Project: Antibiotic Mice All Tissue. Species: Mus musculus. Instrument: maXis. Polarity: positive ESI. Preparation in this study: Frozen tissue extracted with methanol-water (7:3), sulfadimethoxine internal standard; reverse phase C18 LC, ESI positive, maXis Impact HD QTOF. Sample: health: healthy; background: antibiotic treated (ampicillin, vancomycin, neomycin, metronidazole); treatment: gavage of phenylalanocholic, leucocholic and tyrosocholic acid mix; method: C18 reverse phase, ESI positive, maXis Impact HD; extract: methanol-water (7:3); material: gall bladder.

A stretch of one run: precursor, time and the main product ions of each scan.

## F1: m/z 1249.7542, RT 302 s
# Ion m/z	I (%)
464.289	9
482.301	13
483.285	6
484.278	3
485.297	3
498.285	3
500.303	14
501.314	5
981.573	3
982.605	4
983.559	4
997.578	7
998.577	5
998.626	3
999.600	100
1000.358	3
1000.606	43
1001.522	3
1001.611	25
1002.614	14

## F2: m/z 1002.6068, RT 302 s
# Ion m/z	I (%)
464.283	100
465.286	32
466.285	10
482.294	37
483.296	12
484.295	4
500.304	11
501.307	4
999.602	4
1000.606	3

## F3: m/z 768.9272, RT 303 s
# Ion m/z	I (%)
173.100	2
176.134	2
203.145	2
288.129	3
339.268	2
340.274	3
462.271	2
464.220	6
464.282	100
465.232	3
465.283	30
466.289	5
482.233	2
482.295	24
483.301	8
500.305	6
517.333	2
522.286	13
523.290	2
524.310	2
538.249	2
538.284	2

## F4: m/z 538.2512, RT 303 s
# Ion m/z	I (%)
148.011	3
163.118	3
175.150	9
207.028	4
231.174	3
236.170	3
291.039	3
301.243	4
359.237	5
367.182	3
377.286	5
486.271	3
502.224	12
508.282	3
520.243	24
521.138	4
521.235	10
536.226	6
538.254	100

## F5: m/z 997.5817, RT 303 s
# Ion m/z	I (%)
462.269	3
464.282	100
465.286	24
466.285	6
482.293	39
483.297	9
484.295	2
500.303	11
501.306	3

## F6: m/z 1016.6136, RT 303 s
# Ion m/z	I (%)
337.264	4
462.266	23
463.264	5
464.283	100
465.285	29
466.283	10
480.277	18
481.282	4
482.293	45
483.292	11
484.294	9
498.291	16
499.287	5
500.305	16
501.305	7
502.300	3
516.305	5
517.331	6
522.288	15
523.290	5
999.602	6
1000.596	4

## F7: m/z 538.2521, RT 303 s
# Ion m/z	I (%)
83.083	3
98.063	3
106.039	4
121.103	3
123.123	3
126.023	3
131.090	3
133.062	3
136.082	3
148.001	6
185.133	3
189.132	4
201.165	5
243.064	3
282.226	3
502.238	13
503.240	5
518.832	3
520.239	42
521.249	9
536.229	11
538.250	100

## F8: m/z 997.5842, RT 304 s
# Ion m/z	I (%)
462.271	3
464.281	100
465.287	26
466.284	5
482.292	40
483.296	9
484.293	2
500.303	11
501.306	3

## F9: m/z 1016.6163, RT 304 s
# Ion m/z	I (%)
462.270	22
463.262	3
464.282	100
465.283	40
466.290	12
480.282	12
481.278	7
482.290	54
483.295	18
484.295	9
498.283	12
499.295	9
500.305	24
501.307	7
516.296	9
517.328	4
518.324	3
520.279	3
522.288	18
999.607	6
1000.609	10
1001.607	4

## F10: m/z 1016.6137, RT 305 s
# Ion m/z	I (%)
462.272	14
464.283	90
465.289	42
466.284	10
480.280	35
481.279	9
482.296	100
483.301	22
484.298	12
498.296	36
499.300	11
500.300	60
501.315	11
502.304	9
516.298	26
517.334	29
520.276	8
522.281	14
999.599	35
1000.594	30
1001.625	10
1016.610	16

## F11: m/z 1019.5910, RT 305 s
# Ion m/z	I (%)
464.281	100
465.284	35
466.287	14
480.274	28
482.293	79
483.296	29
484.294	18
498.280	14
500.304	68
501.305	27
502.314	16
516.299	18
517.330	37
518.332	23
522.288	69
523.288	15
524.272	17
999.591	61
1000.596	27
1001.617	14
1015.597	12
1016.601	24

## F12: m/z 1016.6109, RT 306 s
# Ion m/z	I (%)
462.270	22
463.269	6
464.279	100
465.284	28
466.284	11
480.284	20
481.282	15
482.286	40
483.296	22
484.304	5
498.237	6
498.288	25
499.298	12
500.307	17
501.306	12
516.295	9
517.296	6
517.326	7
522.281	23
523.294	8
999.570	5
999.611	9

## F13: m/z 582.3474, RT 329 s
# Ion m/z	I (%)
120.012	6
130.052	18
138.021	7
140.021	5
140.067	6
159.118	9
162.021	100
163.027	8
171.114	6
180.036	24
184.072	7
201.160	5
235.120	6
253.190	8
349.291	8
350.297	8
365.282	6
367.297	8
380.194	6
399.275	8
508.185	6
539.285	6

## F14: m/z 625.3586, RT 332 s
# Ion m/z	I (%)
329.954	2
331.954	2
351.960	3
393.969	5
413.978	3
415.973	3
455.985	3
475.999	5
477.994	8
540.009	18
541.010	6
558.021	5
622.030	100
623.033	34

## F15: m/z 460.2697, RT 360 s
# Ion m/z	I (%)
85.031	8
105.072	8
107.083	10
119.086	100
120.087	6
135.081	23
161.137	10
173.969	5
241.195	6
260.125	6

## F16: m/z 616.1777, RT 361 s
# Ion m/z	I (%)
108.088	3
141.021	3
188.088	4
299.110	3
301.141	3
355.246	3
366.998	3
381.669	4
441.270	3
464.284	3
465.338	3
556.160	3
557.098	5
557.165	32
558.174	11
614.183	6
616.180	100

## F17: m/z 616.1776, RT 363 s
# Ion m/z	I (%)
141.021	2
164.156	2
169.162	2
205.123	2
241.190	2
273.213	2
299.160	2
307.166	2
338.262	2
385.340	2
439.227	2
464.285	3
493.281	2
498.154	4
506.982	1
555.169	4
557.080	2
557.165	44
558.170	19
559.171	4
614.177	9
616.180	100

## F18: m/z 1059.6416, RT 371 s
# Ion m/z	I (%)
104.109	15
105.112	11
137.134	6
166.088	5
184.076	16
468.318	5
481.221	6
500.316	6
501.263	5
518.324	100
519.330	25
520.295	6
540.310	47
540.572	6
541.308	16
542.139	5
542.321	73
543.322	21
621.431	6
1057.622	5
1059.635	18

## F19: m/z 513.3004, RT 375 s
# Ion m/z	I (%)
104.109	54
105.099	5
146.984	9
208.065	15
213.171	5
227.145	7
241.168	6
311.255	5
319.239	5
337.249	7
355.257	5
394.228	5
448.200	8
457.172	8
457.236	100
458.224	7
462.265	17
476.253	6
476.319	9
477.335	5
480.247	6
480.285	6

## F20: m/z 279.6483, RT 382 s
# Ion m/z	I (%)
86.097	15
104.106	28
110.981	8
112.991	10
125.001	59
131.000	11
136.931	6
149.017	6
162.945	8
166.064	7
172.955	9
181.026	20
184.074	100
185.073	8
189.041	5
190.963	16
198.968	15
216.979	12
228.979	5
240.101	19
241.101	13
257.114	6

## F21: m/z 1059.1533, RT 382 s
# Ion m/z	I (%)
184.076	43
185.070	5
366.147	3
502.331	3
520.253	3
520.341	100
521.339	19
522.358	3
534.353	4
542.322	16
543.302	3
543.346	3
544.346	60
545.288	3
545.343	14
546.352	3
567.345	4
568.342	6
569.262	3
569.348	4
1039.676	4
1057.615	3

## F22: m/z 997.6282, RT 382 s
# Ion m/z	I (%)
184.074	100
185.077	6
502.325	2
520.340	98
521.346	30
522.353	5

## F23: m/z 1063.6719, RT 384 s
# Ion m/z	I (%)
184.021	4
184.045	5
184.074	100
185.073	5
520.342	35
521.348	10
522.344	4
526.296	4
542.321	7
544.339	62
545.291	2
545.344	13
546.337	3
548.277	2
566.318	5
568.339	9
569.341	4
1063.674	21

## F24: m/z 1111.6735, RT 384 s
# Ion m/z	I (%)
104.105	4
184.074	100
185.079	5
186.076	2
502.288	3
508.274	2
526.330	3
544.341	57
545.339	25
546.345	7
566.325	8
568.245	3
568.344	64
569.346	19
570.346	4
582.351	2
590.326	6
751.402	3
1111.670	24

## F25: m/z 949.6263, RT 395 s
# Ion m/z	I (%)
184.074	100
185.076	5
454.295	4
478.329	7
479.343	3
496.341	84
497.345	23
498.343	4

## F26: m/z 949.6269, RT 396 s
# Ion m/z	I (%)
104.108	15
184.072	100
201.131	4
313.280	9
454.300	8
456.273	4
478.342	4
496.340	47
496.396	5
497.360	7
498.337	5
518.323	5

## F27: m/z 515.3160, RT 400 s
# Ion m/z	I (%)
86.097	3
104.107	95
105.109	3
146.981	6
184.071	4
240.100	6
254.995	3
313.234	2
313.274	13
337.249	3
449.196	7
459.249	100
460.249	8
463.280	3
475.215	3
478.266	3
478.334	16
479.333	5
485.779	3
486.283	2
515.317	3

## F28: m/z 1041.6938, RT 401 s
# Ion m/z	I (%)
104.107	16
184.072	10
478.336	2
496.342	100
497.346	30
498.347	6
518.324	5
544.343	5
546.357	93
547.362	25
548.364	5
599.446	3
649.455	2
1041.695	34

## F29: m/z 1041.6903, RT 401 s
# Ion m/z	I (%)
104.107	18
184.075	9
478.332	4
496.238	2
496.340	100
497.344	30
498.345	4
518.319	3
528.348	2
546.356	90
547.362	28
548.363	5
599.446	2
649.456	2
1041.688	41

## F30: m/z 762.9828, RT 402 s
# Ion m/z	I (%)
104.107	46
184.075	100
185.075	6
216.142	2
286.949	2
459.244	3
478.338	5
496.353	3
497.329	3
510.352	2
515.327	3
518.326	21
519.323	2
577.537	2
622.038	2
760.524	2
760.594	19
762.989	3

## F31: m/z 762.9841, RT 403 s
# Ion m/z	I (%)
104.106	13
184.044	4
184.074	100
185.075	14
393.337	3
496.243	2
496.289	2
515.309	2
518.320	11
686.328	2
760.505	2
760.592	18

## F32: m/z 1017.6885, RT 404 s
# Ion m/z	I (%)
104.110	8
184.046	4
184.074	85
185.073	3
339.287	4
440.309	5
478.342	3
496.343	100
497.260	4
497.345	34
498.350	8
518.343	5
520.347	6
522.355	64
523.315	4
523.362	22
524.371	3
544.338	8
545.332	4
626.478	4
729.161	3
1017.696	43

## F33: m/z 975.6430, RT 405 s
# Ion m/z	I (%)
121.100	4
125.002	5
184.071	20
356.257	4
439.308	4
485.265	4
495.673	4
496.233	4
496.345	100
497.339	22
504.351	4
522.350	4
534.319	4
544.329	5

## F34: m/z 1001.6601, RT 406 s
# Ion m/z	I (%)
128.060	5
184.074	100
196.001	5
259.120	6
504.345	8
520.335	6
522.139	5
522.283	6
522.359	97
523.361	39
524.369	6
544.343	7
987.575	5

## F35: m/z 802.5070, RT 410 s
# Ion m/z	I (%)
104.107	100
105.110	8
136.059	3
184.074	92
185.074	6
468.068	3
485.258	6
486.263	3
522.357	15
523.371	5
541.333	6
544.284	4
544.336	37
545.337	6
798.634	3
802.512	6

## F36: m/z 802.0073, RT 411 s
# Ion m/z	I (%)
104.107	100
105.106	5
184.073	58
504.347	4
522.344	9
523.322	8
541.332	4
544.342	56
545.347	6
560.331	5
665.759	4
696.305	4
802.007	6

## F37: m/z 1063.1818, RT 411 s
# Ion m/z	I (%)
104.107	64
522.301	9
522.359	56
523.366	16
544.167	6
544.254	6
544.341	100
545.336	41

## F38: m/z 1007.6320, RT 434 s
# Ion m/z	I (%)
151.143	2
184.074	9
216.039	4
216.059	4
310.312	3
341.309	29
342.312	11
421.270	2
464.317	14
465.313	5
466.315	3
482.325	100
483.330	28
484.336	5
504.298	3
523.366	2
524.294	3
524.370	6
525.377	3
526.302	7
527.241	2
527.317	3

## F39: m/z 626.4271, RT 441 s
# Ion m/z	I (%)
104.105	4
123.082	4
151.075	100
159.032	4
164.980	4
175.051	4
175.079	21
177.091	4
184.074	46
189.121	4
191.105	34
192.109	9
205.122	5
217.038	7
217.088	7
268.930	4
269.938	4
287.953	8
312.909	4
622.036	7
623.038	42
624.037	16

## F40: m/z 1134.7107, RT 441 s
# Ion m/z	I (%)
88.042	6
104.110	17
106.051	8
184.074	7
260.066	4
341.306	23
342.306	4
354.302	3
421.269	6
506.359	3
508.305	11
524.281	6
524.371	100
525.379	26
526.321	30
526.376	18
527.318	11
528.341	5
546.324	3
547.351	5
608.405	3
717.360	4

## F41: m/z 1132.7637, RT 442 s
# Ion m/z	I (%)
98.987	3
104.106	14
184.072	7
506.325	3
524.376	100
525.382	16
526.320	7
526.380	5
527.341	6
546.356	5
547.316	3
663.384	3

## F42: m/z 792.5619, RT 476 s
# Ion m/z	I (%)
109.108	6
137.131	6
146.985	6
155.009	5
184.073	100
185.075	21
186.081	7
201.160	5
341.307	8
353.304	9
504.372	5
605.551	28
606.553	8
607.557	5
633.265	5
651.549	5
652.560	8
664.856	5

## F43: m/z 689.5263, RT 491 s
# Ion m/z	I (%)
95.086	12
184.075	52
239.239	73
240.239	20
313.271	88
314.272	17
331.287	43
332.308	11
353.263	67
354.269	100
355.278	78
356.274	38
359.246	60
360.246	14
361.231	13
387.209	12
413.315	22
414.309	25
479.259	41
480.269	10
482.242	10
643.440	10

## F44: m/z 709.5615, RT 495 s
# Ion m/z	I (%)
175.124	2
184.075	27
186.078	3
244.148	2
285.108	2
293.104	3
352.257	2
353.268	100
354.267	20
355.272	8
379.282	86
380.225	2
380.288	32
381.284	4

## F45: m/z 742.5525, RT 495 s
# Ion m/z	I (%)
184.075	71
253.137	9
265.251	22
306.278	10
339.297	24
340.296	9
356.203	10
379.276	10
380.284	22
381.289	37
382.292	8
384.194	10
385.262	33
385.759	10
386.264	28
386.757	12
413.221	31
414.223	26
601.521	100
602.524	45
603.535	16
742.559	16

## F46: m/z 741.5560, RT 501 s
# Ion m/z	I (%)
184.074	17
237.115	5
247.241	15
265.255	51
266.258	17
339.288	26
340.298	8
357.306	16
379.284	49
380.286	100
381.289	58
382.295	24
385.254	7
385.768	8
386.259	10
411.214	13
413.224	61
414.216	20
415.219	34
599.509	5
601.518	34
602.524	20

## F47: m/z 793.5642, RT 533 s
# Ion m/z	I (%)
184.072	100
185.070	6
406.324	6
605.551	26
606.543	16
607.571	9
649.519	18
650.534	9
651.460	5
651.527	14
652.540	5
782.577	9
783.571	8
790.532	6
790.628	6
791.560	7
791.626	6

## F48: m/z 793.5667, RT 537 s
# Ion m/z	I (%)
86.096	12
129.057	6
184.034	9
184.074	100
186.077	13
339.279	7
605.557	36
606.571	16
623.515	6
649.517	27
650.514	13
651.529	11
651.560	12
652.531	6
653.558	5
745.494	6
756.563	7
773.548	7
782.562	21
783.568	5
786.587	7
791.565	6

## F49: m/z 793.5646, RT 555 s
# Ion m/z	I (%)
109.102	7
184.076	100
265.203	4
341.310	4
354.195	5
564.516	4
605.554	24
606.553	19
607.549	7
649.533	5
651.548	10
652.551	6
653.540	5
654.570	5
782.558	5
790.581	5
791.577	7

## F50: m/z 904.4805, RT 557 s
# Ion m/z	I (%)
102.091	9
104.105	7
184.079	14
239.228	7
266.992	8
268.006	12
269.014	14
270.003	7
283.019	18
283.999	15
305.978	100
307.979	8
521.220	6
562.262	8
592.251	7
604.231	7
625.527	7
627.541	12
629.561	8
714.415	7
887.530	6
904.473	19

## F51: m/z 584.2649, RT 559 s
# Ion m/z	I (%)
213.102	2
227.117	3
269.104	5
285.123	4
286.133	25
287.138	6
299.140	100
300.144	22
301.144	4
584.271	4

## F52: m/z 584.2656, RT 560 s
# Ion m/z	I (%)
211.091	3
227.115	9
269.100	5
271.106	4
271.142	3
285.128	3
286.131	28
287.128	4
297.126	2
299.138	100
300.093	3
300.146	16
301.146	3
558.015	2
584.269	5

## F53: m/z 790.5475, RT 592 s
# Ion m/z	I (%)
107.074	2
120.969	5
121.105	3
149.131	2
164.009	17
184.074	100
185.078	11
186.079	5
247.245	2
265.256	4
342.314	3
355.308	2
603.526	3
605.553	11
606.559	8
649.518	7
651.511	9
652.557	4
653.532	2
747.494	4
748.497	3
788.602	3

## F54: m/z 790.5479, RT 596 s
# Ion m/z	I (%)
109.097	3
119.079	3
120.967	5
124.999	3
141.074	3
163.981	2
164.009	15
184.036	5
184.074	100
185.079	7
186.079	3
341.301	5
603.537	4
605.553	16
606.545	5
607.561	3
649.520	9
651.541	7
653.559	3
745.495	3
788.629	3
790.539	5

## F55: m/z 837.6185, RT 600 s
# Ion m/z	I (%)
173.020	9
184.074	100
185.076	19
267.269	5
283.999	7
287.003	5
625.487	6
651.524	13
652.546	7

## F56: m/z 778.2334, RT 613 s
# Ion m/z	I (%)
109.103	2
146.977	3
167.056	4
184.073	100
223.064	11
285.016	7
297.082	5
299.062	12
300.066	4
301.062	3
341.014	3
355.071	32
356.070	8
357.070	6
359.032	8
360.030	4
371.101	10
372.110	6
373.099	5
385.274	5
386.280	2
429.093	5

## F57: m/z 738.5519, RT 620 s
# Ion m/z	I (%)
91.057	4
143.084	4
163.070	5
184.072	66
185.076	13
203.183	4
221.187	4
246.154	5
282.047	4
299.061	5
313.273	12
501.028	5
599.503	14
599.624	5
738.547	100

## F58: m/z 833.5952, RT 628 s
# Ion m/z	I (%)
146.982	20
147.983	9
148.968	3
184.073	100
185.080	8
207.987	3
329.165	3
548.325	3
627.558	3
647.482	3
648.503	3
649.515	9
650.532	5
651.501	3
651.546	4
772.456	3
773.519	4
774.528	4
775.534	3
829.539	3
830.561	3
833.591	6

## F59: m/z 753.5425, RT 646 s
# Ion m/z	I (%)
109.100	6
124.979	7
146.981	40
148.999	10
178.964	6
184.075	100
185.056	6
185.075	6
287.237	6
342.306	8
389.305	8
569.474	8
572.500	8
709.386	17
710.396	15
711.385	24
712.325	7
712.406	8

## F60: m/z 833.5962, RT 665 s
# Ion m/z	I (%)
86.099	5
125.000	9
146.982	40
164.996	9
184.013	6
184.038	6
184.074	100
185.082	5
558.486	6
593.072	5
647.503	10
649.529	6
650.516	11
770.451	5
771.485	13
773.517	16
774.521	11
830.568	9
831.559	5

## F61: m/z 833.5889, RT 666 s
# Ion m/z	I (%)
86.098	7
95.082	4
111.116	5
125.002	4
146.983	12
167.045	5
183.112	4
184.073	100
185.079	10
323.187	4
341.311	8
625.508	5
627.551	5
646.495	6
649.527	16
770.471	6
771.497	10
772.474	5
774.507	8
829.554	5
830.552	5
831.567	6

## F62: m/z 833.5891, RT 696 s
# Ion m/z	I (%)
86.099	9
146.982	22
184.073	100
185.082	14
627.521	7
645.472	5
646.485	8
647.507	13
649.499	13
649.538	19
650.455	7
650.514	5
651.525	8
652.541	5
663.494	8
770.498	8
773.536	11
774.508	6
830.424	5
830.544	8
831.577	9
833.599	21

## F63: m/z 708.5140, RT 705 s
# Ion m/z	I (%)
170.039	2
383.134	3
439.197	11
440.204	6
495.186	4
495.266	59
496.269	20
497.267	4
551.326	100
552.334	33
553.320	7
607.392	96
608.271	2
608.392	35
609.322	3
609.391	7
663.453	83
664.341	3
664.461	40
665.461	7
666.457	3
708.508	4
